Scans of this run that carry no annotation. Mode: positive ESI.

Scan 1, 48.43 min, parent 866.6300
moz = 183.986, rel_int = 23
moz = 568.413, rel_int = 11
moz = 653.677, rel_int = 12
moz = 681.744, rel_int = 100
moz = 768.679, rel_int = 10
moz = 785.698, rel_int = 12
moz = 803.625, rel_int = 11
moz = 807.611, rel_int = 38
moz = 808.694, rel_int = 56
moz = 848.768, rel_int = 59

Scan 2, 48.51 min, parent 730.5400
moz = 184.043, rel_int = 100
moz = 184.934, rel_int = 10
moz = 546.617, rel_int = 7
moz = 547.512, rel_int = 11
moz = 669.673, rel_int = 5
moz = 670.537, rel_int = 47
moz = 671.500, rel_int = 82
moz = 672.329, rel_int = 2
moz = 712.709, rel_int = 6

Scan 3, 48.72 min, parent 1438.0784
moz = 706.575, rel_int = 89
moz = 707.396, rel_int = 3
moz = 720.600, rel_int = 13
moz = 732.584, rel_int = 100
moz = 733.484, rel_int = 2
moz = 746.598, rel_int = 13
moz = 889.643, rel_int = 6
moz = 915.709, rel_int = 6
moz = 1379.157, rel_int = 6

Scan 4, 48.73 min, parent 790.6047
moz = 183.992, rel_int = 17
moz = 526.329, rel_int = 3
moz = 605.567, rel_int = 100
moz = 606.446, rel_int = 3
moz = 610.699, rel_int = 2
moz = 649.531, rel_int = 43
moz = 731.555, rel_int = 2
moz = 732.581, rel_int = 35
moz = 772.553, rel_int = 5

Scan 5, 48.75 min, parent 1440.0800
moz = 706.625, rel_int = 59
moz = 707.619, rel_int = 90
moz = 708.614, rel_int = 48
moz = 721.617, rel_int = 12
moz = 732.650, rel_int = 54
moz = 733.642, rel_int = 100
moz = 734.630, rel_int = 67
moz = 747.689, rel_int = 13
moz = 748.661, rel_int = 9
moz = 1381.131, rel_int = 12

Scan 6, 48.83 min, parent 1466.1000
moz = 732.632, rel_int = 60
moz = 733.628, rel_int = 100
moz = 734.615, rel_int = 57
moz = 746.651, rel_int = 8
moz = 747.604, rel_int = 15
moz = 748.599, rel_int = 9
moz = 915.676, rel_int = 2
moz = 916.788, rel_int = 6
moz = 917.689, rel_int = 4
moz = 1407.068, rel_int = 7

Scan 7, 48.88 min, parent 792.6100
moz = 184.010, rel_int = 35
moz = 522.522, rel_int = 7
moz = 605.525, rel_int = 9
moz = 606.649, rel_int = 11
moz = 607.652, rel_int = 45
moz = 623.551, rel_int = 100
moz = 651.650, rel_int = 32
moz = 733.599, rel_int = 23
moz = 734.634, rel_int = 55
moz = 774.542, rel_int = 22

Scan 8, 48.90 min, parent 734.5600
moz = 184.024, rel_int = 100
moz = 184.996, rel_int = 25
moz = 185.982, rel_int = 12

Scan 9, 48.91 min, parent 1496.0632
moz = 732.637, rel_int = 94
moz = 748.665, rel_int = 100
moz = 763.883, rel_int = 25
moz = 764.680, rel_int = 94
moz = 790.691, rel_int = 25
moz = 915.819, rel_int = 11
moz = 1130.233, rel_int = 80
moz = 1130.914, rel_int = 17
moz = 1216.316, rel_int = 10
moz = 1437.215, rel_int = 31

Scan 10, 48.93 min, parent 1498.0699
moz = 732.592, rel_int = 60
moz = 733.685, rel_int = 32
moz = 734.617, rel_int = 20
moz = 749.628, rel_int = 19
moz = 750.674, rel_int = 25
moz = 764.751, rel_int = 25
moz = 765.747, rel_int = 36
moz = 766.644, rel_int = 100
moz = 1131.667, rel_int = 53
moz = 1132.401, rel_int = 18

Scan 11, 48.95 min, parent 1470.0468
moz = 94.998, rel_int = 6
moz = 184.072, rel_int = 100
moz = 185.076, rel_int = 11
moz = 476.299, rel_int = 6
moz = 478.325, rel_int = 7
moz = 587.735, rel_int = 6
moz = 704.874, rel_int = 5
moz = 1158.437, rel_int = 11
moz = 1298.281, rel_int = 11
moz = 1368.759, rel_int = 5

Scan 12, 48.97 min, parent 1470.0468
moz = 706.501, rel_int = 11
moz = 707.730, rel_int = 13
moz = 733.680, rel_int = 11
moz = 735.030, rel_int = 13
moz = 738.729, rel_int = 26
moz = 765.667, rel_int = 18
moz = 1104.679, rel_int = 100
moz = 1105.352, rel_int = 38
moz = 1118.141, rel_int = 18
moz = 1453.270, rel_int = 9

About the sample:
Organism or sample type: Mus musculus
MS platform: LTQ Orbitrap Velos
Study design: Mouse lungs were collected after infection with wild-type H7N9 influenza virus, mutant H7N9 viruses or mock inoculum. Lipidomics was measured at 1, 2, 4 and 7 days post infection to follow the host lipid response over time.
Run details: time: 1 days; material: lung; method: lipidomics LC-MS/MS positive mode, LTQ Orbitrap Velos
Dataset: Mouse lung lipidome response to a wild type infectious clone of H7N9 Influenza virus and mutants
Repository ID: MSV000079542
